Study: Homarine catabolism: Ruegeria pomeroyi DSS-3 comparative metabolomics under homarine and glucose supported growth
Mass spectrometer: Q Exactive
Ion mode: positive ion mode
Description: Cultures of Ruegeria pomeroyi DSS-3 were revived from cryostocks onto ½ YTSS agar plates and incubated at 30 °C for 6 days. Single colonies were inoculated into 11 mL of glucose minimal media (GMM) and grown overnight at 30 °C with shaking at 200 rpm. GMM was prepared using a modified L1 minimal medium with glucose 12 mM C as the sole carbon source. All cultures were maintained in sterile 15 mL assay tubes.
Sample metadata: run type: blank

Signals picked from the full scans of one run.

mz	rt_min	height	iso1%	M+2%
100.0398	7.44	7.2e4	-	-
133.0624	7.44	6.2e4	-	-
116.0453	7.44	6.1e4	-	-
120.0561	7.44	5.8e4	-	-
76.0764	7.44	4.6e4	-	-
279.1585	7.44	4.3e4	-	-
96.0813	7.44	4.2e4	-	-
151.0866	7.44	4.1e4	-	-
128.0707	7.44	3.7e4	-	-
95.0245	7.46	1.6e5	-	-
155.0042	7.46	6.3e4	-	-
228.0916	7.46	3.3e4	-	-
391.9605	7.46	2.9e4	-	-
99.0252	7.48	7.1e4	-	-
158.0749	7.48	6.2e4	-	-
107.0720	7.49	1.6e5	-	-
235.0937	7.49	5.9e4	-	-
104.0373	7.49	3.0e4	-	-
133.0762	7.49	2.1e4	-	-
187.1442	7.51	3.0e4	-	-
119.9916	7.52	7.5e4	-	-
95.0860	7.52	3.4e4	-	-
185.1281	7.52	2.4e4	-	-
61.0485	7.54	3.8e4	-	-
85.0766	7.55	8.8e4	-	-
80.0501	7.55	8.0e4	-	-
231.0545	7.55	7.1e4	-	-
222.1124	7.55	4.2e4	-	-
147.0804	7.55	3.6e4	-	-
136.0216	7.55	3.1e4	-	-
146.0814	7.55	2.9e4	-	-
250.0511	7.57	1.5e5	-	-
90.0457	7.57	7.1e4	-	-
66.0346	7.57	4.1e4	-	-
277.0951	7.57	3.7e4	-	-
392.2874	7.57	3.6e4	-	-
367.0938	7.57	3.1e4	-	-
197.0412	7.58	1.2e5	-	-
172.9767	7.58	9.9e4	-	-
102.0554	7.58	8.4e4	-	-
86.0970	7.58	7.1e4	-	-
64.0302	7.58	6.2e4	-	-
193.0948	7.58	5.4e4	-	-
150.0582	7.58	3.9e4	-	-
190.9572	7.58	3.5e4	-	-
150.9644	7.58	3.3e4	-	-
182.0482	7.58	2.7e4	-	-
60.0816	7.58	2.6e4	-	-
132.1020	7.60	1.4e5	-	-
239.0645	7.60	1.3e5	-	-
165.9880	7.60	9.0e4	-	-
84.0580	7.60	3.3e4	-	-
270.1478	7.60	2.6e4	-	-
119.9915	7.62	1.4e5	-	-
60.0582	7.62	1.4e5	-	-
115.9479	7.62	5.7e4	-	-
161.0961	7.62	5.6e4	-	-
104.9685	7.62	5.3e4	-	-
163.0009	7.62	3.9e4	-	-
177.0628	7.62	3.3e4	-	-
117.0662	7.62	2.9e4	-	-
135.0106	7.62	2.8e4	-	-
152.0473	7.63	7.4e4	-	-
236.0728	7.63	6.5e4	-	-
181.6459	7.63	5.3e4	-	-
180.3801	7.63	5.0e4	-	-
211.0765	7.63	4.1e4	-	-
229.1992	7.63	3.8e4	-	-
123.8799	7.63	2.8e4	-	-
137.0821	7.65	7.8e4	-	-
100.9372	7.65	5.1e4	-	-
396.3946	7.65	5.0e4	-	-
93.0452	7.65	5.0e4	-	-
208.1697	7.65	3.4e4	-	-
162.0759	7.65	3.1e4	-	-
136.9943	7.65	3.1e4	-	-
106.9477	7.65	2.8e4	-	-
142.0864	7.65	2.8e4	-	-
164.0566	7.66	4.8e4	-	-
226.7811	7.66	4.0e4	-	-
384.3581	7.66	3.8e4	-	-
391.9602	7.66	3.3e4	-	-
67.0298	7.66	2.3e4	-	-
138.0914	7.68	9.2e4	-	-
110.0604	7.68	3.0e4	-	-
105.0682	7.68	2.7e4	-	-
166.0863	7.70	3.1e4	-	-
148.1120	7.70	2.6e4	-	-
445.1647	7.71	4.7e4	-	-
123.9252	7.71	2.3e4	-	-
113.1077	7.73	1.1e5	-	-
316.1882	7.73	8.3e4	-	-
198.1488	7.73	4.7e4	-	-
119.1199	7.73	3.7e4	-	-
85.0515	7.73	3.2e4	-	-
146.0815	7.73	2.7e4	-	-
313.1758	7.73	2.7e4	-	-
126.1045	7.74	1.6e5	-	-
112.1124	7.74	4.2e4	-	-
356.8800	7.74	3.5e4	-	-
67.0424	7.76	4.7e4	-	-
101.1159	7.76	4.1e4	-	-
474.8939	7.76	3.3e4	-	-
115.0950	7.76	2.9e4	-	-
63.0808	7.76	1.9e4	-	-
120.1021	7.77	8.9e4	-	-
125.1070	7.77	7.0e4	-	-
336.3257	7.77	4.1e4	-	-
124.1259	7.77	3.6e4	-	-
80.9485	7.77	2.2e4	-	-
152.1069	7.77	2.2e4	-	-
120.0657	7.79	3.7e4	-	-
211.1693	7.79	2.4e4	-	-
154.0444	7.79	2.4e4	-	-
64.0165	7.80	1.7e5	-	-
62.9825	7.80	4.3e4	-	-
218.9364	7.80	3.2e4	-	-
478.8650	7.80	3.1e4	-	-
179.1624	7.80	2.9e4	-	-
86.0970	7.80	2.3e4	-	-
199.1805	7.80	2.3e4	-	-
100.0761	7.82	1.4e5	-	-
62.0730	7.82	9.5e4	-	-
125.1095	7.82	6.1e4	-	-
139.1230	7.82	5.3e4	-	-
124.4603	7.82	3.6e4	-	-
123.7417	7.82	3.4e4	-	-
94.0456	7.82	3.2e4	-	-
250.1780	7.82	3.0e4	-	-
149.0596	7.83	3.2e4	-	-
234.1852	7.83	3.1e4	-	-
60.0675	7.83	3.1e4	-	-
288.2895	7.83	2.4e4	-	-
295.0580	7.83	1.9e4	-	-
155.0539	7.85	6.8e4	-	-
144.1019	7.85	4.0e4	-	-
199.1271	7.85	3.7e4	-	-
110.0604	7.85	2.6e4	-	-
266.0999	7.85	2.6e4	-	-
160.0968	7.85	2.4e4	-	-
192.1748	7.85	2.4e4	-	-
120.0809	7.85	2.0e4	-	-
193.1588	7.85	2.0e4	-	-
275.1752	7.85	1.9e4	-	-
103.9560	7.85	1.7e4	-	-
108.0811	7.87	6.8e4	-	-
133.0760	7.87	2.2e4	-	-
152.0707	7.87	1.7e4	-	-
103.0507	7.87	1.5e4	-	-
337.9830	7.88	5.3e4	-	-
90.0555	7.88	4.2e4	-	-
188.0320	7.88	3.7e4	-	-
106.0753	7.88	3.1e4	-	-
142.0863	7.88	2.1e4	-	-
175.1482	7.88	1.8e4	-	-
147.0663	7.88	1.6e4	-	-
208.1333	7.88	1.5e4	-	-
60.0582	7.90	1.1e5	-	-
191.1107	7.90	1.1e5	-	-
93.1378	7.90	8.6e4	-	-
335.9852	7.90	4.8e4	-	-
269.0881	7.90	2.4e4	-	-
87.0640	7.90	2.3e4	-	-
397.2697	7.90	2.1e4	-	-
188.0708	7.90	2.0e4	-	-
205.0973	7.90	1.8e4	-	-
371.3268	7.90	1.8e4	-	-
360.1804	7.90	1.7e4	-	-
259.1473	7.90	1.7e4	-	-
189.0734	7.90	1.5e4	-	-
226.7786	7.90	1.4e4	-	-
137.0459	7.91	4.7e4	-	-
141.0339	7.91	4.2e4	-	-
140.0536	7.91	2.4e4	-	-
148.0605	7.91	2.0e4	-	-
154.1227	7.91	1.9e4	-	-
126.0915	7.91	1.8e4	-	-
224.1644	7.91	1.7e4	-	-
342.2022	7.93	3.0e4	-	-
128.1071	7.93	2.7e4	-	-
142.1227	7.93	2.4e4	-	-
222.1487	7.93	2.1e4	-	-
218.2116	7.93	1.7e4	-	-
133.0721	7.95	3.0e4	-	-
152.0567	7.95	2.8e4	-	-
137.1074	7.95	1.8e4	-	-
211.1077	7.95	1.6e4	-	-
141.0470	7.95	1.5e4	-	-
209.1536	7.95	1.5e4	-	-
140.8713	7.96	4.1e4	-	-
318.9388	7.96	1.7e4	-	-
182.1177	7.96	1.6e4	-	-
165.1387	7.96	1.6e4	-	-
162.1107	7.98	2.3e4	-	-
188.1281	8.01	1.7e4	-	-
166.0499	8.03	3.7e4	-	-
355.3681	8.03	1.5e4	-	-
137.1302	8.04	4.1e4	-	-
154.0975	8.06	1.6e5	-	-
126.0663	8.06	1.6e5	-	-
142.0801	8.06	1.6e5	-	-
151.0974	8.06	1.5e5	-	-
111.0920	8.06	1.4e5	-	-
125.0824	8.06	1.2e5	-	-
149.0822	8.06	1.2e5	-	-
125.0711	8.06	1.1e5	-	-
81.0453	8.06	1.1e5	-	-
152.0819	8.06	1.1e5	-	-
87.0922	8.06	9.8e4	-	-
126.1027	8.06	9.7e4	-	-
150.1026	8.06	9.7e4	-	-
85.0766	8.06	9.6e4	-	-
109.0764	8.06	9.5e4	-	-
117.0661	8.06	9.0e4	-	-
156.0768	8.06	8.7e4	-	-
138.0662	8.06	8.2e4	-	-
128.0820	8.06	7.4e4	-	-
169.1084	8.06	7.3e4	-	-
178.1083	8.06	6.9e4	-	-
100.0510	8.06	6.7e4	-	-
108.0561	8.06	6.2e4	-	-
131.0816	8.06	6.1e4	-	-
139.0866	8.06	5.6e4	-	-
115.0869	8.06	5.6e4	-	-
195.0878	8.06	5.3e4	-	-
176.0924	8.06	5.0e4	-	-
206.1032	8.06	4.8e4	-	-
96.0561	8.06	4.5e4	-	-
127.0504	8.06	3.8e4	-	-
111.0668	8.06	3.7e4	-	-
120.0557	8.06	3.7e4	-	-
107.0607	8.06	3.5e4	-	-
117.1026	8.06	3.3e4	-	-
99.0921	8.06	3.3e4	-	-
121.0762	8.06	3.2e4	-	-
233.1131	8.06	3.1e4	-	-
204.1238	8.06	3.1e4	-	-
153.0659	8.06	2.3e4	-	-
153.1022	8.06	2.2e4	-	-
234.1343	8.06	2.2e4	-	-
315.8453	8.07	2.6e4	-	-
398.3737	8.07	1.5e4	-	-
156.1384	8.07	1.5e4	-	-
210.0583	8.11	1.6e4	-	-
218.2115	8.11	1.4e4	-	-
138.1365	8.12	1.2e5	-	-
199.0376	8.12	1.0e5	-	-
612.6970	8.12	2.9e4	-	-
608.7011	8.12	2.8e4	-	-
609.7394	8.12	1.5e4	-	-
93.1378	8.14	1.1e5	-	-
607.7420	8.14	3.9e4	-	-
92.1315	8.14	3.7e4	-	-
165.1468	8.14	1.6e4	-	-
114.9868	8.16	4.7e4	-	-
603.7460	8.16	4.4e4	-	-
506.7936	8.16	3.8e4	-	-
140.1461	8.16	3.2e4	-	-
116.9848	8.17	4.7e4	-	-
310.8898	8.17	3.6e4	-	-
175.1078	8.19	7.3e4	-	-
605.7440	8.19	4.6e4	-	-
312.8877	8.19	3.8e4	-	-
511.7489	8.19	2.6e4	-	-
510.7891	8.19	1.9e4	-	-
180.1019	8.19	1.9e4	-	-
81.0453	8.21	9.4e4	-	-
508.7913	8.21	3.8e4	-	-
509.7509	8.21	1.6e4	-	-
610.6993	8.22	2.9e4	-	-
513.7467	8.22	2.7e4	-	-
504.7950	8.22	2.0e4	-	-
136.9709	8.25	4.5e4	-	-
60.0672	8.25	1.6e4	-	-
317.8432	8.27	2.5e4	-	-
144.0656	8.27	2.0e4	-	-
515.7446	8.29	1.7e4	-	-
117.0486	8.31	1.6e5	-	-
81.0453	8.31	1.6e5	-	-
126.1028	8.31	1.5e5	-	-
164.0669	8.31	1.5e5	-	-
123.0405	8.31	1.4e5	-	-
76.0764	8.31	1.4e5	-	-
89.0351	8.31	1.3e5	-	-
124.0871	8.31	1.3e5	-	-
100.0510	8.31	1.3e5	-	-
84.0562	8.31	1.3e5	-	-
154.0976	8.31	1.2e5	-	-
156.0768	8.31	1.2e5	-	-
144.0767	8.31	1.2e5	-	-
142.0801	8.31	1.2e5	-	-
122.0715	8.31	1.2e5	-	-
197.0397	8.31	1.1e5	-	-
145.0972	8.31	1.1e5	-	-
169.1084	8.31	1.1e5	-	-
88.0511	8.31	9.8e4	-	-
100.0874	8.31	9.8e4	-	-
129.0660	8.31	9.7e4	-	-
137.0822	8.31	9.7e4	-	-
127.0868	8.31	9.4e4	-	-
117.1025	8.31	9.2e4	-	-
132.0769	8.31	8.9e4	-	-
111.0921	8.31	8.6e4	-	-
129.1024	8.31	8.5e4	-	-
143.0814	8.31	8.5e4	-	-
147.0765	8.31	8.5e4	-	-
125.0711	8.31	8.3e4	-	-
127.0504	8.31	7.8e4	-	-
151.0975	8.31	7.7e4	-	-
130.0612	8.31	7.6e4	-	-
99.0921	8.31	7.4e4	-	-
159.0765	8.31	6.9e4	-	-
180.0444	8.31	6.6e4	-	-
94.0456	8.31	6.4e4	-	-
115.0505	8.31	6.2e4	-	-
152.0819	8.31	6.1e4	-	-
133.0609	8.31	6.0e4	-	-
172.1087	8.31	6.0e4	-	-
127.0616	8.31	5.9e4	-	-
157.0973	8.31	5.7e4	-	-
105.0668	8.31	5.6e4	-	-
119.0826	8.31	5.0e4	-	-
195.1226	8.31	4.3e4	-	-
164.0929	8.31	4.0e4	-	-
198.1234	8.31	3.5e4	-	-
72.0451	8.31	3.5e4	-	-
158.0812	8.31	2.8e4	-	-
146.0812	8.31	2.8e4	-	-
84.0450	8.31	2.5e4	-	-
170.1288	8.31	2.4e4	-	-
216.0961	8.31	2.4e4	-	-
122.5473	8.31	2.3e4	-	-
151.0866	8.31	2.1e4	-	-
76.0400	8.31	1.9e4	-	-
420.3319	8.31	1.8e4	-	-
125.0380	8.31	1.7e4	-	-
225.9826	8.31	1.6e4	-	-
188.0919	8.31	1.6e4	-	-
213.1233	8.31	1.5e4	-	-
202.1076	8.31	1.5e4	-	-
192.1384	8.31	1.4e4	-	-
279.1590	8.32	2.9e4	-	-
475.2974	8.34	1.4e4	-	-
518.7020	8.36	1.6e4	-	-
173.1285	8.39	1.8e4	-	-
138.0913	8.41	7.1e4	-	-
60.0666	8.41	1.5e4	-	-
217.1072	8.42	2.0e4	-	-
680.4796	8.44	1.7e4	-	-
394.3526	8.47	1.6e4	-	-
170.1288	8.48	1.5e4	-	-
337.9828	8.50	5.2e4	-	-
165.9239	8.50	3.7e4	-	-
128.1434	8.50	2.8e4	-	-
162.0761	8.52	3.0e4	-	-
439.8910	8.52	2.1e4	-	-
142.8693	8.54	4.1e4	-	-
147.9838	8.54	1.8e4	-	-
266.0747	8.54	1.5e4	-	-
241.9600	8.54	1.5e4	-	-
160.1082	8.54	1.5e4	-	-
274.9316	8.54	1.5e4	-	-
335.9851	8.55	4.9e4	-	-
62.9825	8.55	2.6e4	-	-
266.1000	8.55	2.3e4	-	-
171.1380	8.55	2.1e4	-	-
120.0809	8.55	1.6e4	-	-
167.9219	8.57	3.7e4	-	-
330.2637	8.57	1.5e4	-	-
244.0929	8.58	1.1e5	22	-
142.0801	8.58	2.5e4	-	-
166.0646	8.58	2.2e4	-	-
250.1780	8.58	1.5e4	-	-
140.0374	8.58	1.5e4	-	-
162.0087	8.58	1.5e4	-	-
261.1209	8.60	8.7e4	-	-
106.0752	8.60	2.9e4	-	-
95.0497	8.60	2.4e4	-	-
188.0318	8.60	1.8e4	-	-
128.9536	8.61	3.7e4	-	-
316.1883	8.61	3.6e4	-	-
474.8936	8.61	2.8e4	-	-
445.1649	8.61	2.6e4	-	-
60.0672	8.61	2.0e4	-	-
397.2696	8.61	2.0e4	-	-
478.8650	8.61	1.8e4	-	-
272.1425	8.61	1.6e4	-	-
343.1539	8.61	1.6e4	-	-
72.0815	8.63	1.1e5	-	-
81.0454	8.63	1.1e5	-	-
182.0481	8.63	3.1e4	-	-
148.1120	8.63	2.6e4	-	-
155.1179	8.63	1.8e4	-	-
193.0948	8.63	1.7e4	-	-
174.1125	8.63	1.6e4	-	-
257.1497	8.63	1.5e4	-	-
218.9365	8.63	1.4e4	-	-
250.0510	8.65	8.3e4	-	-
138.9688	8.65	5.7e4	-	-
128.1432	8.65	3.4e4	-	-
